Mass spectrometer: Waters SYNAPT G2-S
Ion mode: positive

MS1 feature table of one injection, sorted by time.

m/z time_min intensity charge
601.6085 8.96 4.4e2 -
608.5994 8.96 4.3e2 -
560.6169 8.96 4.3e2 -
519.6463 8.96 3.4e2 -
792.5210 9.02 1.3e3 -
648.5740 9.02 1.1e3 -
361.3649 9.02 1.1e3 -
438.7230 9.02 9.1e2 -
672.5839 9.02 8.5e2 -
512.6551 9.02 7.1e2 -
395.1657 9.02 6.6e2 -
628.5841 9.02 6.0e2 -
494.6871 9.02 6.0e2 -
788.5515 9.02 5.7e2 -
774.5515 9.02 5.3e2 -
559.6184 9.02 5.3e2 -
146.0816 9.02 5.3e2 -
828.4732 9.02 5.1e2 -
405.2225 9.02 5.0e2 -
766.4967 9.02 4.5e2 -
626.5849 9.02 4.4e2 -
300.8108 9.02 3.5e2 -
375.2138 9.10 1.3e3 -
344.2064 9.10 1.2e3 -
289.1403 9.10 1.1e3 -
453.2086 9.10 7.3e2 -
492.6887 9.10 6.7e2 -
784.1395 9.10 5.1e2 -
631.1105 9.10 4.2e2 -
571.2731 9.10 3.2e2 -
101.0712 9.16 9.8e2 -
204.1230 9.16 6.2e2 -
368.4227 9.16 4.4e2 -
388.3930 9.16 2.9e2 -
166.1075 9.21 1.2e3 -
188.1276 9.21 1.1e3 -
209.1518 9.21 8.5e2 -
155.0811 9.21 7.2e2 -
138.0554 9.21 6.6e2 -
199.1807 9.21 3.5e2 -
